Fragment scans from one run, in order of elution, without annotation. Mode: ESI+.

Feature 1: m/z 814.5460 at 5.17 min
814.5480 ... 100, 715.4066 ... 4, 684.4540 ... 5, 683.4517 ... 12, 655.4666 ... 4, 573.8038 ... 4, 570.3683 ... 4, 560.3624 ... 3, 489.3020 ... 3, 484.6743 ... 4, 426.2537 ... 4, 425.2601 ... 5, 419.7443 ... 4, 388.2292 ... 4, 373.2830 ... 9, 357.2847 ... 11, 315.1886 ... 17, 298.1572 ... 7, 270.1599 ... 8, 245.1903 ... 6, 211.0846 ... 4, 187.0835 ... 4, 184.0769 ... 5, 170.0602 ... 11, 160.0920 ... 3, 159.0928 ... 39, 129.1035 ... 21, 84.0818 ... 4

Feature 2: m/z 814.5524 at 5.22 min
814.5460 ... 100, 811.2545 ... 4, 794.0938 ... 4, 720.6453 ... 5, 684.4555 ... 4, 683.4545 ... 15, 570.3783 ... 5, 560.3708 ... 7, 559.3706 ... 9, 541.3624 ... 4, 469.1942 ... 5, 428.2727 ... 9, 424.2635 ... 7, 373.2820 ... 8, 350.1969 ... 4, 341.1663 ... 4, 317.1635 ... 5, 315.1853 ... 22, 298.1564 ... 11, 197.1641 ... 7, 184.0732 ... 5, 170.0617 ... 14, 163.0894 ... 4, 160.0934 ... 6, 159.0940 ... 46, 132.0807 ... 4, 130.0714 ... 4, 129.1031 ... 35

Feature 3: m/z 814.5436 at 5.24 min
814.5485 ... 100, 777.9356 ... 7, 769.0274 ... 6, 684.4653 ... 6, 683.4487 ... 20, 668.9023 ... 5, 665.4449 ... 9, 559.3481 ... 9, 426.2773 ... 10, 424.2776 ... 8, 387.0925 ... 5, 373.2828 ... 20, 346.1561 ... 6, 332.0768 ... 5, 316.1630 ... 5, 315.1817 ... 21, 298.1549 ... 26, 297.0236 ... 5, 287.1385 ... 5, 239.0857 ... 5, 211.0928 ... 8, 197.1671 ... 7, 187.0860 ... 6, 187.0683 ... 8, 170.0638 ... 9, 159.0917 ... 62, 129.1004 ... 52, 129.0659 ... 6

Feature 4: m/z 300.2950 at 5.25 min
289.9294 ... 7, 288.1277 ... 7, 284.8378 ... 15, 284.2521 ... 6, 282.2821 ... 100, 281.2700 ... 13, 280.2668 ... 19, 269.9160 ... 9, 264.2692 ... 5, 250.1821 ... 6, 238.2527 ... 11, 235.0960 ... 5, 225.1945 ... 7, 206.9960 ... 7, 205.0055 ... 6, 199.1751 ... 7, 194.8966 ... 5, 191.0105 ... 6, 162.9687 ... 6, 145.1004 ... 5, 141.0239 ... 7, 136.0096 ... 6, 135.1201 ... 8, 124.0758 ... 6, 120.0843 ... 6, 113.0040 ... 6, 95.0815 ... 5, 85.0913 ... 7

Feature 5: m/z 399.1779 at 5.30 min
399.1767 ... 100, 397.3159 ... 15, 383.3295 ... 44, 383.2941 ... 9, 381.2938 ... 10, 380.2781 ... 8, 369.2472 ... 18, 367.0119 ... 10, 343.0228 ... 8, 337.1608 ... 12, 304.1957 ... 8, 286.9834 ... 11, 269.1941 ... 7, 255.2245 ... 10, 231.2659 ... 11, 213.1649 ... 8, 203.1856 ... 8, 166.0956 ... 11, 163.1492 ... 8, 161.1367 ... 15, 159.1230 ... 14, 155.0729 ... 8, 145.1030 ... 10, 140.1746 ... 10, 135.1039 ... 13, 133.9688 ... 9, 128.0659 ... 7, 121.1016 ... 21

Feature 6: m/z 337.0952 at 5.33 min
335.2673 ... 100, 332.2195 ... 6, 326.8297 ... 7, 317.2343 ... 8, 306.2837 ... 6, 303.1477 ... 6, 300.0203 ... 7, 288.1560 ... 7, 282.1388 ... 7, 275.1233 ... 10, 266.1350 ... 11, 265.1263 ... 16, 247.1222 ... 16, 241.8680 ... 8, 241.0479 ... 6, 228.9542 ... 7, 225.0607 ... 6, 211.1021 ... 6, 202.9111 ... 8, 195.0315 ... 6, 190.9642 ... 6, 180.1004 ... 6, 175.1091 ... 6, 162.9124 ... 7, 161.0189 ... 8, 123.1166 ... 6, 119.0884 ... 10, 81.0692 ... 6

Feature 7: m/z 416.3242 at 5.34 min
416.3235 ... 15, 414.3235 ... 10, 399.3225 ... 10, 398.3138 ... 33, 397.3116 ... 100, 383.3237 ... 8, 373.2451 ... 10, 338.2172 ... 6, 315.2137 ... 8, 290.2113 ... 8, 282.1463 ... 5, 263.1287 ... 7, 255.2086 ... 11, 242.2046 ... 5, 233.1605 ... 8, 203.1725 ... 5, 200.1490 ... 7, 159.1203 ... 13, 150.1351 ... 6, 147.1205 ... 5, 145.0954 ... 9, 133.0647 ... 21, 132.0898 ... 6, 131.0900 ... 5, 115.0541 ... 6, 113.0593 ... 7, 107.0867 ... 6, 95.0825 ... 8

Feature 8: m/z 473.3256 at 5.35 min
473.3238 ... 100, 471.2947 ... 18, 456.3058 ... 12, 447.7013 ... 10, 439.3150 ... 19, 436.2321 ... 9, 429.3500 ... 9, 428.1885 ... 11, 425.2291 ... 11, 419.2794 ... 9, 405.1681 ... 9, 371.1040 ... 8, 367.0512 ... 10, 343.1967 ... 18, 342.1889 ... 11, 339.1328 ... 9, 337.0372 ... 9, 322.2930 ... 9, 299.2671 ... 13, 270.1322 ... 10, 219.1511 ... 8, 210.0619 ... 13, 202.0177 ... 9, 178.0576 ... 9, 162.1131 ... 8, 149.0878 ... 11, 147.1130 ... 11, 123.0810 ... 10

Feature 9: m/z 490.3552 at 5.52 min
490.3557 ... 100, 488.3547 ... 40, 487.2863 ... 19, 475.2999 ... 10, 460.1881 ... 15, 449.9553 ... 12, 442.0120 ... 9, 437.1848 ... 21, 433.0835 ... 9, 431.2870 ... 13, 428.1778 ... 9, 419.1871 ... 18, 406.3187 ... 9, 310.3191 ... 12, 293.0137 ... 9, 282.2416 ... 10, 261.1460 ... 9, 252.0233 ... 12, 251.0439 ... 9, 237.0645 ... 11, 236.9276 ... 16, 189.0956 ... 10, 161.8088 ... 10, 145.0498 ... 10, 144.1021 ... 17, 121.0879 ... 9, 91.0561 ... 9, 85.0280 ... 34

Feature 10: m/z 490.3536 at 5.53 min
490.3507 ... 100, 488.3416 ... 15, 487.3720 ... 6, 469.2794 ... 5, 461.2120 ... 6, 460.1761 ... 6, 443.2027 ... 6, 443.1529 ... 7, 423.5139 ... 6, 419.1812 ... 15, 402.3388 ... 6, 391.9418 ... 6, 376.2579 ... 5, 365.3465 ... 5, 355.1546 ... 5, 311.0730 ... 5, 253.2026 ... 7, 248.9034 ... 10, 236.2462 ... 7, 214.1702 ... 6, 171.1222 ... 7, 162.1416 ... 8, 162.1172 ... 15, 159.1182 ... 6, 144.1028 ... 8, 125.0968 ... 6, 85.0302 ... 11, 81.0713 ... 5

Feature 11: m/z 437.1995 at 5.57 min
437.1989 ... 31, 435.1690 ... 5, 423.2599 ... 6, 423.0362 ... 6, 422.2743 ... 12, 417.0323 ... 7, 410.2184 ... 7, 406.4722 ... 5, 400.2309 ... 6, 389.0412 ... 6, 379.2241 ... 7, 376.1888 ... 7, 356.9706 ... 5, 355.1573 ... 6, 346.2785 ... 5, 299.2589 ... 100, 269.9205 ... 6, 268.2645 ... 17, 225.2173 ... 6, 216.0731 ... 8, 213.1731 ... 6, 173.0191 ... 7, 155.0129 ... 19, 140.0711 ... 10, 136.9342 ... 5, 131.0559 ... 7, 124.0139 ... 5, 123.1211 ... 9

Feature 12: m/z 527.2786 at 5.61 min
527.2864 ... 31, 511.9426 ... 10, 495.4974 ... 16, 480.0605 ... 10, 478.0718 ... 14, 453.1999 ... 11, 442.2039 ... 11, 425.2273 ... 13, 421.2691 ... 27, 415.8291 ... 11, 385.3584 ... 14, 367.3332 ... 13, 342.2987 ... 19, 341.3097 ... 28, 309.2115 ... 10, 280.1028 ... 10, 276.2404 ... 9, 267.2771 ... 13, 176.0935 ... 10, 171.1160 ... 11, 166.0880 ... 10, 155.0069 ... 11, 144.9365 ... 16, 142.9402 ... 100, 142.0267 ... 38, 141.0907 ... 10, 133.0630 ... 10, 88.0377 ... 9

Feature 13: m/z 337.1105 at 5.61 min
337.1058 ... 100, 335.2594 ... 2, 335.1894 ... 2, 327.1272 ... 6, 322.3106 ... 3, 318.2110 ... 3, 311.9707 ... 3, 311.1852 ... 2, 295.1977 ... 4, 295.1553 ... 4, 283.9006 ... 4, 277.0894 ... 4, 268.0516 ... 3, 251.2344 ... 2, 236.1992 ... 4, 235.1377 ... 3, 214.9927 ... 3, 212.1994 ... 4, 210.8985 ... 3, 209.9403 ... 3, 195.0986 ... 2, 149.1387 ... 4, 147.0429 ... 3, 142.9422 ... 4, 140.0675 ... 4, 116.0046 ... 3, 81.0732 ... 5

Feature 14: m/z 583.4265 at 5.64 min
583.4250 ... 100, 349.2136 ... 3, 348.2156 ... 13, 347.2133 ... 54, 347.1788 ... 5, 331.2069 ... 3, 330.2111 ... 17, 329.2019 ... 80, 315.1827 ... 3, 313.1861 ... 3, 312.1930 ... 16, 311.1914 ... 89, 311.0565 ... 3, 293.1805 ... 15

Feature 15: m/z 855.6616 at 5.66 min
585.4340 ... 8, 584.4291 ... 38, 583.4268 ... 100, 348.2124 ... 5, 347.2124 ... 29, 330.2051 ... 6, 329.2010 ... 41, 317.2031 ... 3, 312.1936 ... 7, 311.1899 ... 28, 293.1797 ... 10

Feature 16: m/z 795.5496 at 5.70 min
795.5454 ... 100, 793.4387 ... 2, 791.5933 ... 2, 778.1222 ... 2, 738.1477 ... 2, 729.0614 ... 2, 670.7057 ... 2, 653.2567 ... 2, 592.2446 ... 2, 521.2545 ... 2, 475.7437 ... 2, 431.1696 ... 2, 428.1859 ... 2, 426.2570 ... 2, 409.0978 ... 2, 396.1931 ... 2, 317.1131 ... 2, 316.8488 ... 2, 310.1254 ... 2, 291.2160 ... 2, 288.9254 ... 2, 255.0041 ... 2, 189.1748 ... 3, 186.1289 ... 2, 182.9904 ... 2, 180.0170 ... 2, 164.9197 ... 2, 80.9482 ... 2

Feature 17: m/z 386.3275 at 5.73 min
386.3331 ... 100, 378.2227 ... 8, 375.0188 ... 8, 368.3395 ... 17, 367.3350 ... 19, 338.0886 ... 8, 333.2484 ... 8, 327.2509 ... 10, 325.6891 ... 10, 297.2668 ... 10, 285.2663 ... 7, 284.2457 ... 12, 283.2384 ... 12, 283.1542 ... 7, 251.1015 ... 7, 243.2166 ... 7, 163.1420 ... 11, 161.1379 ... 9, 149.1347 ... 20, 147.1214 ... 13, 144.1016 ... 10, 133.0635 ... 23, 121.1016 ... 7, 119.0915 ... 13, 117.0899 ... 8, 109.1040 ... 11, 98.9786 ... 7, 85.0272 ... 25

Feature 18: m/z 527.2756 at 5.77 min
527.2723 ... 16, 525.0439 ... 4, 517.2488 ... 5, 507.3236 ... 6, 506.1654 ... 4, 475.5066 ... 5, 456.1218 ... 6, 425.1868 ... 4, 393.9574 ... 4, 382.3048 ... 5, 361.2115 ... 5, 342.3115 ... 9, 341.3034 ... 24, 316.9134 ... 5, 255.1976 ... 4, 185.0784 ... 4, 174.0277 ... 4, 163.0140 ... 4, 160.9487 ... 5, 155.0116 ... 4, 144.9178 ... 4, 142.9406 ... 100, 142.0223 ... 10, 135.1043 ... 5, 130.0933 ... 7, 123.0582 ... 5, 109.1016 ... 7, 106.0486 ... 5

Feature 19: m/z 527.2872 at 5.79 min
527.2800 ... 27, 524.4625 ... 8, 510.2568 ... 6, 508.2828 ... 10, 491.2906 ... 6, 476.0253 ... 7, 421.2629 ... 11, 419.1768 ... 8, 357.2217 ... 8, 345.2755 ... 6, 343.3134 ... 6, 342.3096 ... 10, 342.1261 ... 7, 341.3056 ... 31, 339.2924 ... 10, 279.0328 ... 9, 257.0389 ... 6, 239.0381 ... 8, 221.1034 ... 6, 174.0771 ... 6, 173.0962 ... 8, 160.9589 ... 10, 155.0125 ... 6, 144.9345 ... 12, 142.9407 ... 100, 142.0313 ... 12, 137.1232 ... 6, 87.0446 ... 7

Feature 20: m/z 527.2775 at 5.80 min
527.2786 ... 11, 525.2698 ... 8, 524.3922 ... 4, 513.3234 ... 3, 510.4196 ... 4, 493.9761 ... 4, 489.1845 ... 4, 486.2072 ... 4, 421.2709 ... 9, 354.3038 ... 4, 342.3141 ... 5, 341.3113 ... 14, 341.2713 ... 5, 293.2110 ... 3, 285.1508 ... 4, 284.2528 ... 4, 189.0569 ... 3, 187.1475 ... 6, 174.9751 ... 4, 163.1571 ... 6, 155.0092 ... 4, 144.9409 ... 3, 143.0323 ... 4, 142.9383 ... 100, 142.8354 ... 5, 142.0219 ... 4, 137.0889 ... 5, 106.0535 ... 4

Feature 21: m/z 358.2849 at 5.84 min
358.2836 ... 59, 356.3437 ... 18, 339.2689 ... 25, 275.2032 ... 27, 261.1854 ... 17, 257.2319 ... 17, 247.1716 ... 50, 229.1979 ... 22, 221.1533 ... 17, 213.1633 ... 17, 209.1514 ... 17, 195.1410 ... 36, 193.1254 ... 20, 191.1532 ... 22, 187.1528 ... 28, 181.1235 ... 23, 175.1496 ... 34, 175.1142 ... 18, 161.1324 ... 100, 149.1303 ... 58, 147.1198 ... 37, 136.1236 ... 38, 135.1203 ... 54, 120.0898 ... 20, 119.0832 ... 32, 105.0688 ... 18, 95.0837 ... 24, 81.0684 ... 22

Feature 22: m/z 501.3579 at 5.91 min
501.3547 ... 100, 499.3907 ... 24, 499.2893 ... 9, 499.0999 ... 8, 498.3539 ... 11, 498.2592 ... 13, 460.2462 ... 7, 455.2183 ... 9, 424.2357 ... 8, 420.9487 ... 8, 355.2167 ... 8, 340.2428 ... 7, 315.2838 ... 6, 271.2056 ... 9, 267.2043 ... 7, 266.2993 ... 7, 245.1164 ... 8, 217.1063 ... 7, 215.0346 ... 6, 192.0355 ... 7, 188.9955 ... 7, 186.0786 ... 20, 185.0739 ... 8, 171.0616 ... 8, 143.0951 ... 8, 132.0748 ... 7, 127.1492 ... 7, 124.0760 ... 7

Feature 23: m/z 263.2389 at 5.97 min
247.1048 ... 14, 245.2289 ... 100, 239.0336 ... 30, 225.0557 ... 23, 200.1210 ... 19, 179.1860 ... 35, 161.1320 ... 13, 157.0759 ... 23, 156.9494 ... 15, 150.1418 ... 15, 147.1229 ... 17, 141.1303 ... 15, 137.1308 ... 15, 128.1156 ... 23, 109.1011 ... 17, 107.0845 ... 14, 95.0839 ... 58, 93.0723 ... 15, 91.0536 ... 17

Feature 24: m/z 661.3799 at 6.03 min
661.3774 ... 100, 643.3539 ... 10, 638.0698 ... 7, 621.2103 ... 8, 580.2971 ... 7, 579.0403 ... 7, 550.7538 ... 9, 536.3879 ... 8, 523.4848 ... 9, 478.2468 ... 7, 466.1671 ... 8, 456.2286 ... 8, 450.2012 ... 9, 429.1765 ... 8, 421.1821 ... 7, 407.0663 ... 8, 389.1787 ... 10, 361.0826 ... 11, 341.0378 ... 8, 331.9932 ... 9, 326.1202 ... 9, 303.1552 ... 8, 272.3176 ... 9, 229.1545 ... 38, 223.0938 ... 7, 201.1293 ... 9, 162.1160 ... 8, 118.9250 ... 8

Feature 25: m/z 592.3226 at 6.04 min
592.3237 ... 10, 466.2275 ... 12, 344.1739 ... 4, 343.1733 ... 13, 304.1745 ... 6, 303.1713 ... 33, 302.1589 ... 11, 301.1559 ... 100, 300.1434 ... 5, 299.1408 ... 10, 243.1448 ... 4, 241.1322 ... 4, 180.1031 ... 17, 120.0829 ... 4

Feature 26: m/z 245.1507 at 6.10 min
245.1507 ... 100, 243.2874 ... 17, 230.1466 ... 5, 221.2116 ... 7, 221.1691 ... 4, 212.1415 ... 7, 202.1886 ... 7, 184.1850 ... 5, 183.1330 ... 4, 181.0711 ... 7, 151.9774 ... 4, 144.1051 ... 5, 124.0861 ... 5, 124.0708 ... 7, 112.1211 ... 4, 83.0219 ... 4

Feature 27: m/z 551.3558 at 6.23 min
551.3558 ... 100, 548.2793 ... 6, 534.3293 ... 6, 524.2319 ... 8, 503.2285 ... 7, 496.3569 ... 7, 477.9028 ... 8, 476.9222 ... 9, 438.1054 ... 9, 435.9191 ... 6, 414.7584 ... 7, 353.0130 ... 6, 347.2333 ... 6, 301.1441 ... 9, 287.1481 ... 7, 274.1094 ... 7, 254.2036 ... 6, 252.9738 ... 6, 242.1471 ... 10, 211.8226 ... 6, 202.9417 ... 7, 201.1169 ... 9, 189.0941 ... 7, 187.1091 ... 6, 161.1305 ... 8, 144.1050 ... 7, 117.9969 ... 9, 85.0263 ... 6

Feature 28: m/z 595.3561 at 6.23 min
593.3269 ... 42, 592.3252 ... 89, 552.3315 ... 29, 544.2916 ... 23, 541.3456 ... 23, 540.2849 ... 24, 509.2747 ... 28, 503.7737 ... 21, 468.2350 ... 21, 445.0461 ... 27, 398.0966 ... 24, 387.9074 ... 33, 355.2935 ... 21, 344.1714 ... 52, 339.2918 ... 29, 337.1123 ... 29, 302.1613 ... 100, 301.1561 ... 66, 301.1335 ... 25, 300.3176 ... 26, 274.1762 ... 43, 274.1305 ... 22, 244.1058 ... 21, 181.1045 ... 31, 180.1001 ... 45, 178.9942 ... 25, 162.1120 ... 23, 147.1184 ... 23

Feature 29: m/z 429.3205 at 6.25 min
429.3208 ... 100, 427.3579 ... 17, 426.8355 ... 4, 413.0888 ... 4, 412.3222 ... 4, 407.1442 ... 4, 389.1413 ... 3, 354.2521 ... 4, 348.9947 ... 4, 345.0284 ... 4, 341.1984 ... 3, 337.2759 ... 3, 326.9661 ... 4, 307.0065 ... 4, 286.1655 ... 3, 276.9773 ... 4, 264.2532 ... 5, 243.1343 ... 3, 241.1970 ... 4, 208.1044 ... 4, 191.0982 ... 4, 189.9844 ... 4, 188.1372 ... 5, 180.0566 ... 4, 177.0880 ... 4, 165.0916 ... 5, 87.0052 ... 4, 80.9478 ... 4

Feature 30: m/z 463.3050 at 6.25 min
463.3050 ... 100, 461.4286 ... 3, 461.3130 ... 5, 460.3011 ... 4, 454.1588 ... 3, 446.4221 ... 5, 446.3172 ... 6, 444.3362 ... 5, 417.2221 ... 4, 387.8488 ... 3, 357.2805 ... 5, 338.9470 ... 5, 326.1833 ... 4, 325.2179 ... 4, 314.1367 ... 4, 308.1386 ... 4, 303.1938 ... 4, 293.2804 ... 3, 276.9873 ... 3, 180.1039 ... 3, 163.0067 ... 3, 151.1189 ... 3, 143.0794 ... 3, 136.9295 ... 3, 129.0686 ... 3, 127.0221 ... 4, 85.0284 ... 3, 81.0693 ... 4

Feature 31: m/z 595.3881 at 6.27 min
595.3815 ... 100, 593.3082 ... 4, 592.3278 ... 5, 585.7675 ... 3, 576.3787 ... 3, 550.4834 ... 3, 509.2693 ... 3, 452.2262 ... 3, 436.2153 ... 3, 366.2676 ... 2, 357.2283 ... 4, 344.1692 ... 5, 343.1737 ... 5, 303.1641 ... 5, 302.1600 ... 7, 301.1519 ... 8, 295.0051 ... 2, 291.1810 ... 3, 290.1760 ... 3, 258.0446 ... 3, 243.1447 ... 3, 241.1373 ... 3, 232.0880 ... 3, 180.1024 ... 8, 171.1146 ... 3, 168.0388 ... 3, 129.1048 ... 3, 105.1115 ... 3

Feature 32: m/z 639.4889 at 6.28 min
639.4901 ... 87, 376.2483 ... 7, 375.2441 ... 38, 358.2368 ... 14, 357.2331 ... 100, 343.2227 ... 3, 340.2281 ... 22, 339.2234 ... 97, 337.1052 ... 5, 321.2126 ... 13

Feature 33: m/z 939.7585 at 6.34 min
641.4958 ... 10, 640.4938 ... 42, 639.4905 ... 100, 376.2465 ... 4, 375.2440 ... 19, 358.2372 ... 9, 357.2339 ... 42, 345.2402 ... 14, 340.2264 ... 7, 339.2231 ... 42, 321.2130 ... 9

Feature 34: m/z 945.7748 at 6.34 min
646.5119 ... 7, 645.5066 ... 20, 643.4822 ... 4, 641.4964 ... 9, 640.4941 ... 8, 639.4933 ... 3, 358.2373 ... 3, 357.2336 ... 4, 346.2431 ... 18, 345.2402 ... 100, 339.2230 ... 4

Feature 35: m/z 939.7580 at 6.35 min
641.4951 ... 8, 640.4929 ... 39, 639.4895 ... 100, 376.2474 ... 3, 375.2441 ... 16, 358.2376 ... 5, 357.2340 ... 33, 345.2382 ... 12, 340.2266 ... 6, 339.2227 ... 28, 321.2133 ... 7

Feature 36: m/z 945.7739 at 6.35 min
646.5098 ... 8, 645.5067 ... 22, 643.4850 ... 5, 642.4940 ... 4, 641.4967 ... 12, 640.4945 ... 11, 639.4879 ... 4, 376.2456 ... 3, 375.2451 ... 4, 358.2377 ... 5, 357.2346 ... 5, 346.2430 ... 22, 345.2396 ... 100, 340.2278 ... 3, 339.2233 ... 5

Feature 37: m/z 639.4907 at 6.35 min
639.4904 ... 100, 376.2444 ... 9, 375.2434 ... 46, 359.2345 ... 4, 358.2385 ... 17, 357.2328 ... 100, 340.2259 ... 18, 339.2232 ... 93, 339.1725 ... 3, 337.1042 ... 4, 321.2147 ... 21

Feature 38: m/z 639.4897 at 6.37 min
639.4901 ... 100, 636.3661 ... 2, 376.2489 ... 10, 375.2427 ... 25, 358.2376 ... 9, 357.2348 ... 59, 345.2426 ... 3, 341.2321 ... 3, 340.2274 ... 10, 339.2223 ... 53, 337.1048 ... 3, 322.2152 ... 2, 321.2141 ... 13

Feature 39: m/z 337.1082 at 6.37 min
337.1064 ... 100, 333.1132 ... 2, 322.2034 ... 2, 321.2114 ... 4, 318.1843 ... 2, 305.1826 ... 3, 286.1287 ... 2, 271.1248 ... 2, 261.1808 ... 2, 253.1429 ... 2, 245.1034 ... 2, 240.2738 ... 3, 227.1924 ... 3, 221.1147 ... 3, 207.0982 ... 2, 204.0700 ... 2, 202.0366 ... 2, 181.0528 ... 3, 174.9913 ... 2, 167.1400 ... 2, 142.9780 ... 2, 89.1069 ... 3, 86.0938 ... 3, 81.0754 ... 3

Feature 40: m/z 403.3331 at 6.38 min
403.3318 ... 100, 401.3483 ... 16, 385.3510 ... 8, 376.2539 ... 3, 375.2379 ... 3, 365.2926 ... 3, 357.2347 ... 5, 357.2063 ... 3, 339.2297 ... 7, 336.0516 ... 3, 321.2097 ... 3, 309.2861 ... 3, 306.1370 ... 3, 283.2643 ... 7, 271.0998 ... 3, 263.1295 ... 3, 246.0852 ... 3, 221.0106 ... 2, 219.9383 ... 3, 215.1838 ... 3, 201.0763 ... 4, 189.1595 ... 4, 165.1757 ... 4, 151.0740 ... 2, 123.1157 ... 2, 122.0292 ... 3, 92.0753 ... 3, 84.0471 ... 3

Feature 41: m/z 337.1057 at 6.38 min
337.1075 ... 100, 335.1622 ... 3, 333.0922 ... 3, 321.2129 ... 8, 288.1500 ... 2, 277.2338 ... 4, 269.1197 ... 3, 224.1668 ... 2, 205.1498 ... 6, 177.0121 ... 3, 163.1474 ... 2, 145.9566 ... 2, 132.1052 ... 3, 130.9677 ... 3, 85.1023 ... 4

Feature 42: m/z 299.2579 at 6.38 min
289.2007 ... 17, 285.0928 ... 5, 284.2988 ... 18, 282.3211 ... 13, 282.2821 ... 100, 282.1926 ... 5, 273.1375 ... 6, 266.2852 ... 5, 264.2675 ... 20, 256.0890 ... 5, 254.2897 ... 6, 253.2813 ... 6, 252.2733 ... 11, 247.2492 ... 9, 240.2688 ... 9, 231.1989 ... 10, 211.2023 ... 9, 183.0439 ... 5, 165.1645 ... 7, 149.1325 ... 7, 141.1306 ... 6, 123.1193 ... 15, 97.0934 ... 7, 96.0898 ... 9, 91.0526 ... 5

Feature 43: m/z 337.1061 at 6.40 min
337.1060 ... 100, 328.1371 ... 3, 321.2206 ... 2, 307.1625 ... 3, 299.1326 ... 2, 296.1543 ... 2, 295.2170 ... 2, 289.1710 ... 2, 289.1293 ... 2, 275.1649 ... 3, 272.1990 ... 4, 247.1640 ... 2, 235.0260 ... 2, 193.0593 ... 3, 123.1173 ... 3, 86.0980 ... 2

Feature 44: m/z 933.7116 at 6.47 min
641.4771 ... 4, 637.4670 ... 10, 636.4621 ... 43, 635.4591 ... 100, 374.2314 ... 7, 373.2291 ... 37, 356.2216 ... 12, 355.2179 ... 52, 343.2244 ... 42, 337.2072 ... 13

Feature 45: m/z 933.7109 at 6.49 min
641.4763 ... 4, 637.4678 ... 10, 636.4622 ... 40, 635.4595 ... 100, 374.2320 ... 6, 373.2284 ... 32, 356.2226 ... 9, 355.2179 ... 48, 343.2244 ... 37, 337.2081 ... 9

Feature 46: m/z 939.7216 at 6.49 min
642.4794 ... 12, 641.4771 ... 27, 637.4717 ... 5, 636.4618 ... 6, 635.4594 ... 5, 373.2321 ... 3, 355.2179 ... 4, 344.2279 ... 21, 343.2247 ... 100

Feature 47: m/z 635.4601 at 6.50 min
635.4615 ... 81, 633.3561 ... 11, 374.2305 ... 19, 374.1927 ... 3, 373.2286 ... 72, 357.2234 ... 6, 356.2613 ... 3, 356.2203 ... 19, 355.2170 ... 100, 354.2464 ... 3, 343.2226 ... 3, 339.2209 ... 4, 338.1096 ... 10, 337.2069 ... 23, 337.1080 ... 52, 321.2409 ... 5, 274.0920 ... 3, 219.1287 ... 3, 144.1011 ... 4

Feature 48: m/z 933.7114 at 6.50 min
659.4481 ... 3, 658.4355 ... 3, 641.4941 ... 8, 639.4503 ... 3, 638.4847 ... 5, 637.4665 ... 12, 636.4581 ... 38, 636.3839 ... 4, 635.4583 ... 100, 495.7869 ... 3, 374.2336 ... 10, 373.2324 ... 31, 356.2157 ... 12, 355.2174 ... 46, 343.2253 ... 23, 338.2140 ... 3, 337.2047 ... 11

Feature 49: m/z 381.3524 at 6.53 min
381.3553 ... 100, 378.2465 ... 7, 365.2950 ... 7, 363.2228 ... 6, 357.2350 ... 12, 355.2319 ... 8, 353.0951 ... 9, 343.2220 ... 15, 343.1603 ... 8, 340.2314 ... 6, 339.9745 ... 8, 339.2613 ... 8, 323.3251 ... 12, 322.3155 ... 13, 317.8364 ... 9, 195.1149 ... 6, 175.1548 ... 10, 159.1166 ... 7, 138.0833 ... 7, 135.0781 ... 7, 134.0064 ... 8, 131.1175 ... 56, 116.0076 ... 7, 115.0939 ... 8, 114.0928 ... 52, 97.0656 ... 8, 81.0712 ... 7, 80.9466 ... 14

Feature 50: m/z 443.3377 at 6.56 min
443.3366 ... 100, 428.8446 ... 5, 426.3443 ... 5, 415.7199 ... 6, 407.0737 ... 4, 397.9992 ... 3, 391.2572 ... 4, 382.3021 ... 3, 339.2329 ... 4, 309.9975 ... 3, 283.6925 ... 4, 277.0388 ... 3, 258.1923 ... 5, 229.0471 ... 8, 212.0366 ... 8, 210.1056 ... 3, 184.0720 ... 4, 182.0754 ... 5, 173.0239 ... 5, 165.0904 ... 16, 160.1306 ... 10, 153.9424 ... 6, 132.0188 ... 8, 131.1190 ... 4, 128.1128 ... 5, 125.0509 ... 4, 109.1013 ... 6, 81.0684 ... 5

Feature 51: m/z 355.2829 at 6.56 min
355.2820 ... 100, 353.2661 ... 10, 353.1648 ... 8, 346.7094 ... 12, 340.3561 ... 8, 339.2156 ... 9, 333.3047 ... 7, 331.3049 ... 19, 331.2186 ... 9, 323.1001 ... 13, 314.2957 ... 11, 313.2923 ... 14, 313.1422 ... 8, 303.1805 ... 7, 275.1624 ... 10, 275.1372 ... 8, 259.1560 ... 12, 248.1556 ... 8, 246.2348 ... 8, 240.0289 ... 9, 179.9649 ... 8, 159.1160 ... 7, 159.0914 ... 8, 141.0896 ... 8, 109.1018 ... 8, 99.0658 ... 8, 95.0164 ... 11, 77.0051 ... 16

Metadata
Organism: Homo sapiens
Acquired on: impact
Run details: extract: ethanol-water (9:1); method: C18 reverse phase, ESI positive, Maxis Impact HD; time: day 12; material: feces; clinical group: healthy
Data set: Malawi Legume Study
Keywords: Stool, metabolomics
Accession: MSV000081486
